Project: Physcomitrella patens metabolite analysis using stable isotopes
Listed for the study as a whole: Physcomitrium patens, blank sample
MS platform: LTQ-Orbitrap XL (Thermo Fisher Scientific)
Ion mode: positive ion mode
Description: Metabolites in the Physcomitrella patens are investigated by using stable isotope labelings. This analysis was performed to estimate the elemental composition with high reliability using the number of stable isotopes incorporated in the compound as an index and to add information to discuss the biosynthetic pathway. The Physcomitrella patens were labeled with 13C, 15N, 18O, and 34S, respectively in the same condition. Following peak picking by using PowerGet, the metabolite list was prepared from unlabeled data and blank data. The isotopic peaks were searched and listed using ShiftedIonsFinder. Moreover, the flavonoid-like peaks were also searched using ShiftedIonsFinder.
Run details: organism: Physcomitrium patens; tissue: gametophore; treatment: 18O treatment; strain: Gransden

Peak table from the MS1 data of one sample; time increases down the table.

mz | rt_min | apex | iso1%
171.131 | 12.80 | 3.0e5 | 18
304.150 | 12.80 | 1.5e5 | 14
196.141 | 12.82 | 8.3e5 | 23
476.188 | 12.82 | 6.9e5 | 19
197.143 | 12.82 | 2.0e5 | -
164.141 | 12.82 | 1.5e5 | -
245.150 | 12.82 | 1.3e5 | -
493.203 | 12.82 | 1.2e5 | -
356.137 | 12.85 | 4.1e5 | 16
312.586 | 12.85 | 2.6e5 | 22
448.127 | 12.85 | 2.4e5 | -
292.091 | 12.85 | 2.1e5 | -
323.091 | 12.85 | 1.8e5 | -
450.132 | 12.85 | 1.4e5 | -
261.145 | 12.89 | 5.4e5 | 13
472.067 | 12.89 | 2.1e5 | -
287.040 | 12.89 | 1.6e5 | -
497.198 | 12.89 | 1.5e5 | -
328.124 | 12.89 | 1.2e5 | -
294.118 | 12.92 | 6.1e5 | 11
362.156 | 12.92 | 2.5e5 | -
138.091 | 12.95 | 4.8e5 | 17
121.065 | 12.95 | 2.4e5 | 16
181.134 | 12.95 | 1.4e5 | 25
462.197 | 12.98 | 5.8e5 | 19
173.147 | 12.98 | 4.2e5 | 21
347.181 | 12.98 | 1.2e5 | -
398.202 | 13.00 | 7.9e5 | 17
149.081 | 13.00 | 3.7e5 | -
311.134 | 13.00 | 3.2e5 | -
418.080 | 13.00 | 2.3e5 | 16
481.239 | 13.00 | 2.2e5 | -
420.085 | 13.00 | 2.0e5 | -
466.206 | 13.00 | 2.0e5 | 17
131.070 | 13.00 | 1.9e5 | 13
641.288 | 13.00 | 1.7e5 | 19
350.145 | 13.00 | 1.6e5 | -
422.089 | 13.00 | 1.3e5 | -
446.152 | 13.00 | 1.2e5 | -
237.087 | 13.03 | 5.9e5 | 13
510.193 | 13.03 | 5.8e5 | 19
239.091 | 13.03 | 3.7e5 | 12
132.105 | 13.03 | 1.8e5 | -
322.096 | 13.03 | 1.8e5 | -
241.095 | 13.03 | 1.7e5 | 10
132.099 | 13.03 | 1.6e5 | -
344.098 | 13.06 | 5.6e5 | 16
284.134 | 13.06 | 5.0e5 | 9
181.073 | 13.06 | 2.0e5 | 20
255.601 | 13.06 | 1.5e5 | 21
361.139 | 13.06 | 1.5e5 | 17
428.122 | 13.09 | 6.6e5 | 15
284.099 | 13.09 | 4.8e5 | -
348.129 | 13.09 | 4.0e5 | 14
458.133 | 13.09 | 3.1e5 | 17
267.107 | 13.09 | 2.1e5 | 11
188.133 | 13.09 | 1.3e5 | -
480.183 | 13.12 | 4.9e5 | 20
155.136 | 13.12 | 3.7e5 | 18
188.639 | 13.12 | 2.9e5 | -
163.152 | 13.12 | 2.3e5 | -
516.229 | 13.12 | 1.6e5 | -
178.130 | 13.12 | 1.2e5 | -
385.134 | 13.14 | 8.1e5 | 14
177.647 | 13.14 | 7.2e5 | 16
402.161 | 13.14 | 7.0e5 | 14
367.123 | 13.14 | 4.5e5 | 15
375.268 | 13.14 | 4.2e5 | 20
232.027 | 13.14 | 3.7e5 | 8
328.160 | 13.14 | 2.7e5 | 13
190.107 | 13.14 | 1.4e5 | -
379.199 | 13.14 | 1.3e5 | -
203.081 | 13.17 | 1.9e5 | -
368.137 | 13.19 | 4.1e5 | 17
258.145 | 13.22 | 7.2e5 | 9
171.131 | 13.22 | 4.1e5 | 20
614.143 | 13.22 | 2.1e5 | 19
664.267 | 13.22 | 1.6e5 | 35
180.126 | 13.22 | 1.2e5 | 26
212.125 | 13.24 | 5.3e5 | 24
203.082 | 13.24 | 3.9e5 | -
213.127 | 13.24 | 2.1e5 | 20
557.122 | 13.27 | 7.1e5 | 18
223.096 | 13.27 | 5.4e5 | 12
353.138 | 13.27 | 5.0e5 | 17
188.144 | 13.27 | 1.4e5 | 16
222.095 | 13.27 | 1.2e5 | -
297.265 | 13.29 | 4.5e5 | 16
433.193 | 13.29 | 3.6e5 | 19
298.113 | 13.29 | 2.9e5 | 9
149.638 | 13.29 | 2.4e5 | -
323.069 | 13.29 | 1.8e5 | 21
279.108 | 13.32 | 6.6e5 | 12
261.097 | 13.32 | 4.1e5 | 13
203.139 | 13.32 | 3.6e5 | 9
296.134 | 13.32 | 1.8e5 | -
117.055 | 13.32 | 1.6e5 | -
300.054 | 13.32 | 1.4e5 | -
327.191 | 13.32 | 1.3e5 | 46
424.139 | 13.32 | 1.3e5 | 18
